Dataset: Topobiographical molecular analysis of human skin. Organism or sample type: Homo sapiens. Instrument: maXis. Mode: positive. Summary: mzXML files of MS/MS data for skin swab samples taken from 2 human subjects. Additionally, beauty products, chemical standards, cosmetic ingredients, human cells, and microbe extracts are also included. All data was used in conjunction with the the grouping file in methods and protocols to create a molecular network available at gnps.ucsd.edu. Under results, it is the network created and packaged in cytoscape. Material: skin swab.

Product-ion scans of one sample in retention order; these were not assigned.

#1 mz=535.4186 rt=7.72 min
mzs = [533.280, 529.906, 529.861, 529.364, 528.391, 527.892, 527.391, 527.004, 526.885, 512.243, 510.045, 499.397, 493.339, 414.776, 406.237, 371.106, 342.907, 333.191, 276.143, 187.134, 141.114, 102.068];
intensities = [187, 268, 225, 150, 237, 200, 281, 150, 999, 156, 169, 150, 150, 156, 156, 156, 144, 244, 150, 156, 169, 175];

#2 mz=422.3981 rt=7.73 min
mzs = [407.361, 406.358, 405.358, 395.082, 380.247, 337.180, 337.096, 312.260, 255.269, 251.042, 227.019, 208.183, 196.125, 195.123, 177.113, 175.140, 172.966, 163.145, 141.158, 141.113, 133.087, 97.096];
intensities = [82, 302, 999, 57, 60, 75, 52, 57, 57, 95, 52, 50, 97, 629, 80, 52, 55, 65, 52, 50, 295, 52];

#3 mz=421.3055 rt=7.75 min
mzs = [406.364, 405.361, 405.295, 372.222, 357.207, 354.187, 345.253, 339.287, 269.229, 253.196, 251.051, 238.054, 205.110, 195.123, 173.005, 159.064, 153.070, 151.144, 135.118, 133.084, 115.087, 107.070];
intensities = [233, 882, 153, 153, 416, 160, 175, 459, 175, 190, 394, 168, 197, 999, 153, 190, 175, 168, 175, 255, 182, 160];

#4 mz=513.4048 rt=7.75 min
mzs = [511.339, 507.851, 507.345, 506.858, 505.873, 505.377, 504.875, 455.327, 452.345, 396.154, 393.241, 313.301, 300.274, 245.141, 243.117, 231.121, 221.139, 216.126, 178.100, 177.099, 135.081, 123.046];
intensities = [317, 658, 822, 270, 270, 999, 917, 270, 317, 259, 259, 270, 259, 341, 270, 294, 247, 270, 306, 329, 270, 282];

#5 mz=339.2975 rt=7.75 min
mzs = [337.208, 337.155, 337.105, 322.212, 307.180, 293.284, 239.114, 209.076, 189.008, 185.049, 184.984, 128.982, 116.983];
intensities = [83, 72, 999, 54, 86, 72, 86, 72, 144, 68, 50, 72, 57];

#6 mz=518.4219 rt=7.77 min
mzs = [515.374, 503.393, 484.369, 483.375, 435.282, 315.275, 314.281, 313.322, 313.274, 309.277, 299.692, 285.216, 246.142, 245.139, 230.194, 228.132, 227.129, 195.108, 189.112, 177.093, 170.102, 123.081];
intensities = [104, 135, 104, 999, 127, 100, 119, 123, 941, 165, 127, 131, 115, 641, 100, 119, 588, 96, 138, 280, 96, 100];

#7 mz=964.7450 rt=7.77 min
mzs = [962.606, 961.703, 961.628, 712.408, 681.993, 681.432, 658.247, 561.339, 551.369, 450.333, 441.217, 439.322, 433.285, 363.228, 357.209, 309.208, 307.968, 302.103, 284.810, 264.131, 217.036, 121.108];
intensities = [555, 666, 999, 527, 555, 610, 610, 860, 583, 693, 888, 638, 666, 555, 527, 555, 610, 693, 527, 666, 527, 527];

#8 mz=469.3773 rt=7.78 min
mzs = [467.359, 466.305, 463.830, 463.326, 462.351, 461.853, 461.350, 460.846, 427.349, 427.311, 409.337, 392.325, 351.190, 349.222, 348.732, 340.209, 228.180, 221.134, 183.139, 149.134, 149.097, 133.086];
intensities = [67, 67, 219, 449, 83, 163, 435, 999, 96, 96, 85, 99, 96, 67, 118, 110, 69, 110, 67, 67, 80, 99];

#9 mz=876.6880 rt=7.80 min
mzs = [873.569, 860.645, 859.638, 798.989, 589.233, 551.476, 467.349, 452.239, 441.275, 441.226, 419.381, 353.217, 313.308, 242.074, 210.081, 177.114, 149.136, 142.062, 134.089, 133.086, 125.094, 110.867];
intensities = [278, 524, 999, 172, 197, 180, 213, 172, 188, 303, 197, 327, 213, 164, 172, 393, 188, 180, 205, 442, 172, 164];

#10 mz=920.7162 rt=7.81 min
mzs = [790.988, 789.991, 678.975, 677.979, 675.988, 657.973, 655.984, 566.945, 565.965, 563.972, 545.955, 523.964, 453.951, 451.953, 433.943, 431.952, 341.932, 339.938, 321.930, 256.964, 250.912, 247.935];
intensities = [144, 999, 140, 669, 149, 167, 108, 120, 446, 105, 156, 104, 239, 131, 165, 105, 103, 120, 417, 115, 147, 309];

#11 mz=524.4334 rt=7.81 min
mzs = [522.350, 521.450, 521.345, 521.216, 508.416, 507.441, 479.394, 441.228, 397.369, 359.286, 328.767, 302.307, 297.277, 294.173, 285.283, 283.184, 271.819, 258.242, 244.067, 229.136, 211.137, 127.150];
intensities = [233, 196, 999, 243, 215, 233, 411, 224, 206, 206, 224, 233, 215, 206, 215, 233, 196, 196, 187, 196, 261, 196];

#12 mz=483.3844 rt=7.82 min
mzs = [481.346, 481.234, 480.375, 464.368, 449.309, 435.368, 397.694, 299.069, 242.130, 241.215, 239.234, 227.130, 222.975, 209.122, 205.114, 189.113, 187.096, 171.100, 169.084, 133.086, 112.074, 107.085];
intensities = [515, 454, 348, 348, 333, 545, 363, 348, 409, 303, 545, 999, 303, 439, 378, 681, 394, 348, 333, 394, 303, 409];

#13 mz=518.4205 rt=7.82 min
mzs = [507.502, 485.378, 484.372, 483.367, 482.352, 481.349, 377.198, 314.278, 313.274, 245.136, 234.138, 228.130, 227.127, 177.096, 171.102, 167.004, 125.097, 123.118, 117.075, 109.101, 106.055, 95.085];
intensities = [71, 114, 606, 999, 162, 467, 80, 205, 319, 763, 68, 182, 942, 154, 128, 65, 137, 77, 71, 159, 65, 108];

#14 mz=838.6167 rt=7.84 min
mzs = [836.045, 835.640, 835.537, 834.634, 774.182, 661.397, 589.817, 524.146, 523.372, 467.395, 423.201, 393.321, 381.286, 337.102, 333.137, 227.166, 194.001, 149.134, 145.085, 117.103, 117.085, 114.046];
intensities = [675, 999, 540, 972, 540, 540, 567, 540, 675, 540, 540, 567, 540, 540, 567, 513, 648, 621, 594, 675, 648, 513];

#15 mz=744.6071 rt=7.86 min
mzs = [729.531, 728.557, 727.556, 725.463, 723.290, 507.310, 357.336, 337.115, 313.308, 283.125, 269.715, 269.279, 254.156, 248.050, 235.216, 221.135, 161.117, 140.071, 133.084, 131.065, 108.084, 105.026];
intensities = [379, 999, 896, 276, 276, 276, 769, 517, 253, 253, 276, 253, 276, 253, 264, 379, 448, 264, 425, 287, 276, 321];

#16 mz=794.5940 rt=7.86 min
mzs = [792.554, 791.617, 790.613, 786.679, 774.625, 639.388, 484.348, 411.939, 359.338, 337.111, 323.218, 321.754, 313.044, 305.134, 264.160, 245.231, 233.074, 227.040, 211.079, 192.114, 135.081, 95.093];
intensities = [736, 999, 947, 605, 789, 605, 552, 684, 578, 710, 631, 578, 526, 526, 552, 552, 552, 605, 605, 526, 578, 552];

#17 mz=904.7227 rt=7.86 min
mzs = [902.620, 901.605, 887.684, 886.677, 823.383, 789.330, 715.483, 712.859, 553.210, 546.943, 521.414, 495.353, 435.166, 430.174, 410.125, 337.104, 296.185, 291.217, 239.062, 223.115, 190.056, 173.156];
intensities = [406, 500, 656, 624, 624, 593, 656, 593, 624, 624, 624, 624, 593, 656, 686, 531, 656, 468, 624, 999, 656, 999];

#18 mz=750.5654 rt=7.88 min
mzs = [748.599, 748.433, 747.593, 746.584, 730.565, 703.494, 652.596, 599.938, 551.247, 463.354, 405.344, 357.284, 289.104, 281.114, 269.216, 253.108, 243.183, 239.148, 231.196, 214.164, 189.103, 119.082];
intensities = [291, 253, 961, 999, 316, 266, 278, 316, 266, 266, 253, 291, 278, 291, 303, 266, 253, 253, 253, 316, 253, 266];

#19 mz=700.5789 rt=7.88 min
mzs = [698.477, 684.530, 683.528, 665.469, 571.393, 459.292, 425.379, 415.242, 402.359, 380.890, 358.334, 357.335, 337.106, 313.315, 309.192, 241.101, 240.126, 239.148, 227.121, 177.113, 131.068, 109.107];
intensities = [237, 326, 999, 257, 247, 307, 227, 227, 297, 227, 366, 396, 257, 593, 376, 257, 277, 287, 227, 237, 237, 237];

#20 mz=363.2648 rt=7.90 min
mzs = [361.244, 319.276, 303.234, 164.079, 163.077, 149.023, 105.033];
intensities = [736, 333, 333, 491, 543, 999, 263];

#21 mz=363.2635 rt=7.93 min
mzs = [361.747, 329.175, 328.190, 243.101, 231.033, 225.079, 164.080, 163.074, 158.956, 150.028, 149.022, 123.028, 106.036];
intensities = [305, 278, 291, 250, 305, 319, 305, 250, 278, 472, 999, 278, 208];

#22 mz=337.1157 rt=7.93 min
mzs = [335.204, 315.684, 297.260, 295.139, 252.068, 189.043, 164.873];
intensities = [388, 693, 583, 527, 527, 666, 999];

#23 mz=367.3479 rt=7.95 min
mzs = [365.135, 325.696, 325.208, 287.274, 274.266, 227.178, 185.136, 173.134, 159.118, 149.134, 147.115, 145.101, 141.120, 139.146, 133.101, 131.086, 123.116, 119.086, 109.096, 107.082, 97.102, 93.068];
intensities = [999, 50, 55, 48, 50, 48, 50, 92, 57, 103, 138, 140, 50, 53, 85, 90, 96, 72, 61, 57, 55, 50];

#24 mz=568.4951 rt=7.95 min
mzs = [553.448, 552.454, 551.451, 527.985, 511.312, 507.432, 358.333, 357.335, 343.846, 328.206, 327.204, 314.327, 313.307, 275.720, 265.169, 223.168, 221.139, 178.116, 177.115, 133.083, 133.060, 111.116];
intensities = [126, 216, 999, 79, 46, 60, 62, 108, 42, 62, 172, 51, 146, 44, 46, 44, 46, 48, 141, 68, 40, 42];

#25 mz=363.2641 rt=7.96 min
mzs = [317.081, 284.752, 217.989, 173.984, 172.113, 164.079, 163.074, 150.024, 149.023, 147.116, 133.080, 128.060, 121.028, 106.039, 105.994, 99.117];
intensities = [243, 269, 282, 282, 295, 166, 461, 295, 999, 256, 282, 256, 230, 384, 295, 256];

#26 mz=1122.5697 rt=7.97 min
mzs = [1119.563, 1001.510, 1000.497, 999.496, 979.015, 945.415, 778.419, 746.348, 745.342, 600.287, 599.287, 545.231, 479.363, 437.275, 379.216, 377.193, 315.094, 184.071, 183.106, 178.094, 177.091, 111.041];
intensities = [369, 461, 323, 476, 354, 323, 323, 338, 384, 323, 476, 553, 369, 399, 323, 676, 338, 323, 307, 323, 999, 492];

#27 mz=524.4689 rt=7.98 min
mzs = [522.813, 522.606, 522.388, 521.372, 509.431, 508.426, 507.426, 507.354, 480.465, 357.336, 313.309, 311.294, 306.817, 295.955, 283.174, 237.040, 177.111, 155.176, 141.163, 137.127, 135.116, 110.953];
intensities = [64, 87, 79, 64, 156, 280, 999, 67, 77, 220, 111, 82, 67, 57, 242, 57, 82, 59, 92, 57, 59, 57];

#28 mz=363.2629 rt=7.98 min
mzs = [247.135, 243.096, 199.149, 167.029, 165.088, 164.082, 163.072, 159.127, 151.098, 149.024, 138.062, 133.080];
intensities = [218, 127, 145, 115, 133, 363, 339, 170, 224, 999, 133, 121];

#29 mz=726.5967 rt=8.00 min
mzs = [724.513, 710.551, 709.547, 562.154, 527.734, 453.339, 450.292, 395.382, 366.135, 365.128, 337.246, 272.960, 265.034, 259.121, 241.110, 221.146, 207.011, 141.114, 133.084, 109.099, 106.070, 95.089];
intensities = [152, 523, 999, 139, 198, 139, 146, 172, 212, 410, 198, 132, 152, 146, 132, 245, 132, 132, 258, 172, 132, 139];

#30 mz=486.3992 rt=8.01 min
mzs = [484.415, 484.373, 483.388, 480.850, 469.309, 466.414, 453.373, 425.416, 368.323, 326.816, 318.236, 313.269, 235.909, 216.085, 179.141, 137.131, 133.103, 121.104];
intensities = [571, 535, 643, 571, 821, 535, 821, 714, 749, 678, 678, 999, 714, 714, 856, 714, 714, 749];

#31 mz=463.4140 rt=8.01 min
mzs = [417.335, 385.332, 384.316, 383.312, 382.211, 375.342, 359.192, 341.208, 313.307, 311.274, 269.281, 241.166, 240.160, 239.147, 237.239, 227.220, 210.156, 209.137, 177.140, 177.111, 136.104, 117.092];
intensities = [102, 64, 267, 999, 70, 70, 67, 67, 96, 64, 61, 61, 64, 346, 73, 70, 78, 64, 58, 107, 67, 64];

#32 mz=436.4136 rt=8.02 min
mzs = [421.383, 420.378, 419.373, 382.763, 347.146, 331.328, 314.317, 313.311, 273.095, 270.286, 269.150, 225.257, 197.131, 196.126, 195.123, 177.112, 156.181, 134.092, 133.087, 127.155, 125.129, 105.068];
intensities = [32, 221, 999, 24, 24, 31, 39, 57, 25, 26, 24, 37, 23, 23, 343, 88, 28, 26, 267, 36, 51, 23];

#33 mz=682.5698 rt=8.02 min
mzs = [679.469, 679.423, 666.526, 665.516, 597.942, 531.325, 489.375, 439.206, 404.279, 387.691, 383.345, 366.139, 365.133, 338.104, 309.190, 304.894, 283.258, 234.159, 189.158, 177.111, 133.083, 107.088];
intensities = [339, 226, 368, 999, 254, 198, 226, 217, 236, 189, 311, 273, 254, 189, 189, 198, 198, 207, 189, 292, 198, 264];

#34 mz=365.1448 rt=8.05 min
mzs = [363.281, 363.118, 293.979, 247.236, 243.101, 242.780, 164.078, 150.025, 149.023, 148.993, 109.101];
intensities = [263, 403, 403, 368, 263, 403, 351, 298, 999, 351, 368];

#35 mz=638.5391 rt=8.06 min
mzs = [636.424, 636.314, 635.480, 635.440, 623.488, 622.492, 621.493, 371.226, 339.327, 309.291, 309.187, 309.134, 303.192, 283.175, 223.148, 221.135, 212.106, 178.115, 177.110, 143.109, 133.084, 107.968];
intensities = [197, 165, 274, 216, 204, 961, 999, 286, 254, 242, 235, 165, 153, 235, 159, 185, 146, 204, 312, 172, 165, 153];

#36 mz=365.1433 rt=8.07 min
mzs = [363.208, 325.204, 292.283, 282.884, 235.140, 232.923, 149.024, 105.032];
intensities = [340, 431, 500, 454, 613, 500, 999, 522];

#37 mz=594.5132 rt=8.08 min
mzs = [589.378, 579.469, 578.543, 578.470, 577.467, 554.477, 483.241, 431.056, 421.348, 353.300, 339.326, 327.197, 311.298, 283.173, 221.140, 209.206, 178.115, 175.098, 173.133, 125.136, 123.120, 117.092];
intensities = [75, 149, 85, 423, 999, 71, 68, 68, 68, 75, 142, 224, 75, 85, 115, 71, 64, 95, 85, 68, 64, 75];

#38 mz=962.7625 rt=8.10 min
mzs = [959.634, 958.040, 957.973, 952.592, 945.723, 795.542, 656.502, 623.334, 463.364, 405.327, 398.234, 347.278, 310.853, 307.284, 295.272, 233.074, 231.193, 227.195, 173.152, 159.139, 117.088, 115.113];
intensities = [365, 423, 288, 327, 596, 365, 384, 461, 461, 480, 365, 365, 519, 384, 384, 442, 442, 461, 999, 480, 461, 442];

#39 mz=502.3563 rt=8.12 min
mzs = [500.363, 499.362, 489.418, 484.354, 483.370, 467.360, 465.357, 422.387, 408.942, 406.359, 405.415, 405.358, 347.799, 347.217, 321.133, 231.127, 221.135, 210.121, 209.114, 195.121, 177.109, 167.106];
intensities = [152, 121, 123, 79, 132, 76, 79, 107, 59, 185, 59, 999, 56, 65, 76, 73, 65, 67, 95, 87, 107, 73];

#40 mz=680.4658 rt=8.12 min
mzs = [678.431, 677.460, 677.423, 642.466, 434.237, 418.180, 366.128, 365.141, 344.208, 337.102, 268.114, 235.216, 235.085, 222.139, 173.130, 157.089, 131.086, 125.061, 111.118, 111.080, 105.066, 99.051];
intensities = [749, 726, 726, 477, 659, 477, 659, 999, 454, 477, 545, 477, 522, 454, 522, 500, 522, 454, 500, 591, 545, 477];

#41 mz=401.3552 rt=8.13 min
mzs = [399.249, 392.300, 390.786, 383.333, 375.277, 347.291, 301.253, 291.268, 259.246, 243.175, 234.229, 191.830, 156.089, 155.089, 147.118, 135.030, 132.105, 129.066, 121.066, 119.084, 111.118, 95.079];
intensities = [391, 351, 365, 999, 284, 297, 284, 837, 486, 405, 324, 324, 270, 365, 878, 365, 297, 324, 284, 391, 297, 365];

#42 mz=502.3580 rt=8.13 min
mzs = [500.369, 499.354, 489.418, 484.378, 469.372, 466.360, 463.351, 443.395, 429.250, 422.381, 407.371, 406.360, 405.356, 299.293, 287.193, 269.858, 231.120, 195.125, 193.120, 183.104, 177.109, 133.087];
intensities = [158, 86, 66, 72, 69, 127, 184, 58, 58, 124, 118, 446, 999, 60, 58, 60, 63, 199, 60, 55, 92, 55];

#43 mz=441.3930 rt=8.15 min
mzs = [439.362, 399.247, 383.113, 326.180, 287.240, 271.242, 270.241, 257.198, 198.141, 195.077, 193.168, 168.121, 163.109, 161.099, 149.097, 141.092, 133.101, 121.101, 119.090, 117.079, 112.091, 93.066];
intensities = [729, 864, 594, 567, 540, 810, 594, 729, 540, 648, 567, 621, 621, 702, 999, 513, 567, 891, 567, 540, 675, 540];

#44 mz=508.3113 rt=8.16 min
mzs = [506.348, 505.347, 490.382, 489.416, 467.784, 429.345, 429.238, 428.342, 427.340, 350.842, 297.795, 285.289, 283.171, 241.802, 233.120, 228.132, 226.953, 186.013, 179.106, 178.981, 125.060, 105.032];
intensities = [124, 160, 50, 37, 53, 76, 55, 297, 999, 50, 58, 60, 50, 55, 60, 50, 50, 53, 55, 50, 55, 55];

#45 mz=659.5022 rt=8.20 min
mzs = [657.508, 657.448, 653.947, 573.319, 547.886, 527.405, 508.402, 439.322, 423.364, 419.234, 411.365, 309.221, 287.996, 252.166, 248.156, 241.144, 227.088, 224.158, 213.110, 205.111, 177.110, 169.115];
intensities = [628, 651, 674, 535, 558, 511, 511, 511, 535, 511, 604, 511, 511, 511, 535, 511, 511, 511, 744, 511, 999, 535];

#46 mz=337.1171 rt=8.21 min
mzs = [335.167, 335.121, 328.356, 319.180, 237.074, 177.093, 171.112, 169.027];
intensities = [769, 692, 999, 846, 922, 730, 769, 730];

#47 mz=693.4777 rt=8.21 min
mzs = [691.976, 691.439, 687.501, 655.470, 551.320, 513.393, 512.380, 484.370, 473.370, 472.365, 471.369, 397.226, 377.224, 332.266, 292.984, 271.206, 267.122, 233.180, 209.080, 173.060, 107.087, 105.066];
intensities = [32, 999, 30, 48, 42, 36, 32, 34, 40, 54, 166, 29, 29, 30, 29, 30, 33, 37, 57, 29, 37, 33];

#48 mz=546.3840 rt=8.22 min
mzs = [536.972, 469.395, 468.404, 467.411, 466.411, 466.337, 451.374, 450.384, 449.384, 383.313, 373.150, 323.235, 311.293, 300.298, 243.186, 243.149, 239.149, 211.241, 177.110, 168.116, 133.094, 124.989];
intensities = [52, 50, 124, 76, 502, 59, 81, 359, 999, 76, 55, 50, 74, 67, 50, 64, 183, 74, 48, 55, 59, 52];

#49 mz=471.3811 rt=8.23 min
mzs = [469.507, 469.371, 468.414, 468.319, 456.345, 455.367, 431.371, 405.181, 340.690, 313.281, 231.214, 211.096, 204.036, 201.169, 190.020, 189.097, 154.098, 147.113, 141.092, 119.088, 117.036, 103.022];
intensities = [322, 306, 322, 338, 338, 387, 338, 322, 338, 435, 371, 371, 403, 322, 354, 999, 451, 322, 371, 338, 483, 403];

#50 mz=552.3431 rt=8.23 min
mzs = [550.631, 538.522, 537.994, 536.977, 527.974, 510.000, 473.373, 472.368, 471.365, 450.390, 394.288, 380.832, 311.295, 308.289, 299.355, 295.185, 277.102, 227.199, 194.106, 162.097, 149.054, 115.964];
intensities = [41, 38, 25, 27, 25, 42, 103, 230, 999, 27, 25, 33, 37, 29, 25, 29, 25, 25, 29, 28, 24, 29];

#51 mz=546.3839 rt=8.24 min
mzs = [544.801, 543.419, 543.383, 509.379, 471.362, 468.427, 467.413, 466.488, 466.411, 451.391, 450.384, 449.384, 413.348, 406.750, 406.297, 405.358, 299.286, 255.266, 239.148, 213.115, 211.244, 133.083];
intensities = [41, 53, 57, 48, 74, 64, 108, 41, 431, 60, 297, 999, 37, 48, 55, 44, 55, 37, 85, 37, 39, 37];

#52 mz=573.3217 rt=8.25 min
mzs = [571.422, 536.981, 535.478, 527.994, 512.148, 495.450, 494.441, 453.357, 452.810, 449.318, 341.179, 337.100, 317.124, 293.202, 253.104, 239.221, 229.931, 227.204, 199.135, 160.958, 142.938, 109.103];
intensities = [350, 366, 383, 699, 333, 416, 999, 799, 416, 366, 333, 366, 333, 383, 383, 350, 333, 366, 383, 416, 333, 350];

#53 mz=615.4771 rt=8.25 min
mzs = [613.419, 609.908, 609.427, 607.940, 607.450, 606.945, 504.099, 488.412, 487.328, 433.313, 429.316, 357.228, 308.868, 255.253, 239.144, 221.159, 209.122, 177.103, 133.085, 124.078, 102.064, 89.056];
intensities = [564, 538, 538, 564, 589, 615, 538, 589, 538, 589, 513, 513, 692, 513, 513, 564, 513, 640, 999, 589, 666, 564];

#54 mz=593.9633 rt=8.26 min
mzs = [592.402, 591.429, 588.419, 587.912, 585.930, 585.430, 584.926, 577.461, 551.339, 517.383, 516.392, 515.391, 512.459, 511.432, 510.434, 493.418, 471.365, 193.157, 173.076, 133.086, 113.135, 102.069];
intensities = [119, 260, 160, 274, 210, 278, 780, 132, 150, 160, 392, 999, 164, 228, 182, 141, 328, 109, 109, 155, 105, 214];

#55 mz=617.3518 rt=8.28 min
mzs = [615.429, 603.404, 574.276, 547.337, 539.459, 538.401, 514.369, 513.381, 497.370, 494.406, 481.307, 429.373, 405.297, 387.902, 355.793, 327.237, 309.129, 283.117, 237.061, 199.093, 142.938, 108.077];
intensities = [477, 545, 477, 477, 749, 500, 567, 999, 681, 477, 567, 477, 839, 500, 500, 545, 590, 636, 454, 522, 636, 567];

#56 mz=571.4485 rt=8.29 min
mzs = [569.443, 566.073, 565.397, 563.422, 562.914, 561.915, 553.448, 540.489, 540.007, 537.382, 508.286, 494.421, 493.404, 407.303, 365.132, 314.202, 252.175, 177.113, 133.085, 127.148, 117.072, 89.059];
intensities = [174, 196, 384, 507, 999, 174, 174, 166, 369, 166, 174, 261, 434, 181, 217, 174, 174, 253, 485, 166, 174, 166];

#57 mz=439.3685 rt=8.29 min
mzs = [437.329, 436.370, 417.140, 380.386, 368.258, 312.232, 269.231, 263.182, 241.216, 231.211, 229.154, 199.124, 162.130, 151.095, 149.140, 149.095, 145.105, 137.136, 131.086, 121.104, 95.084];
intensities = [868, 394, 552, 500, 500, 526, 394, 526, 999, 579, 526, 710, 500, 526, 762, 579, 657, 683, 762, 605, 500];

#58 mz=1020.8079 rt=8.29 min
mzs = [1017.462, 1016.698, 1016.613, 1003.751, 903.521, 618.320, 617.331, 582.275, 545.316, 394.201, 387.170, 380.223, 347.280, 335.171, 311.172, 289.236, 214.982, 139.110, 115.113, 109.065];
intensities = [580, 677, 806, 967, 742, 548, 999, 677, 645, 709, 613, 613, 806, 709, 613, 483, 645, 645, 806, 677];

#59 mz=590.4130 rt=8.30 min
mzs = [588.379, 580.401, 515.389, 512.439, 511.439, 510.436, 494.415, 493.411, 449.330, 404.375, 355.070, 337.114, 313.734, 312.302, 228.207, 221.141, 216.843, 204.093, 177.111, 133.094, 124.987, 103.020];
intensities = [119, 90, 87, 123, 297, 999, 304, 640, 94, 87, 80, 69, 72, 80, 72, 87, 94, 69, 76, 83, 80, 83];

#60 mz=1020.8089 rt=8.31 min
mzs = [1018.714, 1017.699, 1010.173, 1002.394, 990.488, 705.567, 639.488, 555.381, 526.401, 432.312, 415.250, 337.151, 309.269, 279.104, 231.199, 218.159, 201.116, 191.134, 173.154, 141.130, 117.068];
intensities = [282, 434, 326, 434, 413, 434, 434, 478, 478, 413, 478, 434, 304, 500, 761, 413, 434, 413, 999, 434, 456];

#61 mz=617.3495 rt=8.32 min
mzs = [578.520, 572.410, 564.409, 543.470, 539.468, 538.469, 537.440, 497.385, 471.368, 435.920, 427.354, 361.260, 345.178, 309.130, 294.190, 244.275, 239.083, 225.142, 195.059, 168.970, 142.937, 107.085];
intensities = [434, 405, 579, 304, 492, 839, 535, 999, 463, 318, 304, 318, 304, 449, 347, 347, 333, 405, 478, 347, 507, 289];

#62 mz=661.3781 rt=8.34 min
mzs = [643.477, 625.464, 583.502, 582.496, 581.403, 542.409, 541.406, 484.375, 483.369, 467.371, 455.368, 387.237, 369.227, 314.273, 313.274, 283.116, 265.100, 245.137, 239.087, 227.129, 195.061, 142.936];
intensities = [242, 868, 279, 210, 173, 457, 920, 205, 552, 200, 510, 999, 715, 189, 389, 210, 168, 258, 379, 158, 179, 300];

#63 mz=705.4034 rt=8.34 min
mzs = [605.458, 587.431, 586.433, 585.432, 549.913, 487.178, 453.347, 413.777, 375.092, 365.145, 353.151, 331.176, 283.261, 279.181, 239.084, 229.922, 195.144, 173.081, 149.023, 144.076, 142.937, 142.166];
intensities = [479, 559, 999, 999, 459, 479, 619, 440, 479, 759, 540, 479, 440, 559, 500, 500, 479, 459, 440, 500, 519, 479];
